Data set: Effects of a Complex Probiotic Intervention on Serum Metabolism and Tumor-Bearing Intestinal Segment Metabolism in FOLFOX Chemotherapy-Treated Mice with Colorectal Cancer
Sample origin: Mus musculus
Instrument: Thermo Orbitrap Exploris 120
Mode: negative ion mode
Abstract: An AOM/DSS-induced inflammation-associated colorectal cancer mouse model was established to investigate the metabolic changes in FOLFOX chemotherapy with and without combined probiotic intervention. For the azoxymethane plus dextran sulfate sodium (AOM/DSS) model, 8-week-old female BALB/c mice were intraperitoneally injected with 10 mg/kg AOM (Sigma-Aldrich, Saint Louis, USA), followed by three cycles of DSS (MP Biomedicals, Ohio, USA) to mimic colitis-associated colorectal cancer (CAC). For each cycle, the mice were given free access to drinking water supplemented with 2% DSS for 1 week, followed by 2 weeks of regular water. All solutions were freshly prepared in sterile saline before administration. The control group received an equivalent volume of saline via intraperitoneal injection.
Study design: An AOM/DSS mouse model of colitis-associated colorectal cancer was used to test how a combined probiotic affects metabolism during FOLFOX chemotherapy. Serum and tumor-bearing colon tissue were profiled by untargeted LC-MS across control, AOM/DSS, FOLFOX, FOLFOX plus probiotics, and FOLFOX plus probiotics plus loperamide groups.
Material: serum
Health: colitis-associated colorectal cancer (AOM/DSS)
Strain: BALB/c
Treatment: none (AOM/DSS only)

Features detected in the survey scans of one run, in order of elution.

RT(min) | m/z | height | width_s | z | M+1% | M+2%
5.21 | 390.832 | 3.7e4 | 22 | - | - | -
5.21 | 256.960 | 3.5e4 | 27 | - | - | -
5.21 | 292.945 | 2.8e4 | 33 | - | - | -
5.22 | 392.907 | 1.1e5 | 22 | - | - | -
5.22 | 351.859 | 1.0e5 | 15 | - | - | -
5.22 | 174.954 | 5.7e4 | 54 | - | - | -
5.22 | 444.903 | 3.3e4 | 14 | 1 | 35 | -
5.22 | 194.896 | 3.3e4 | 16 | - | - | -
5.22 | 387.832 | 3.0e4 | 13 | - | - | -
5.22 | 384.833 | 2.6e4 | 12 | - | - | -
5.22 | 430.834 | 2.6e4 | 10 | - | - | -
5.22 | 315.847 | 2.5e4 | 16 | - | - | -
5.24 | 310.901 | 8.6e4 | 23 | - | - | -
5.24 | 428.837 | 8.4e4 | 11 | - | - | -
5.24 | 254.960 | 3.6e4 | 32 | - | - | -
5.24 | 286.910 | 3.4e4 | 24 | - | - | -
5.24 | 348.865 | 2.4e4 | 17 | - | - | -
5.25 | 210.931 | 4.4e4 | 37 | - | - | -
5.26 | 367.925 | 3.0e4 | 23 | - | - | -
5.29 | 337.897 | 3.3e4 | 35 | - | - | -
5.30 | 281.240 | 2.5e4 | 21 | - | - | -
5.36 | 335.901 | 3.4e4 | 37 | - | - | -
5.37 | 141.017 | 4.5e5 | 19 | - | - | -
5.37 | 418.901 | 6.6e4 | 35 | 1 | 29 | 19
5.50 | 538.860 | 2.8e4 | 31 | - | - | -
5.54 | 89.024 | 2.0e5 | 9 | - | - | -
5.54 | 252.884 | 2.6e4 | 23 | - | - | -
5.54 | 254.881 | 2.3e4 | 31 | - | - | -
5.69 | 141.016 | 3.4e5 | 6 | - | - | -
5.69 | 89.024 | 1.7e5 | 7 | - | - | -
5.76 | 141.016 | 3.4e5 | 5 | - | - | -
5.76 | 116.928 | 1.2e5 | 17 | - | - | -
5.89 | 119.017 | 1.8e5 | 12 | - | - | -
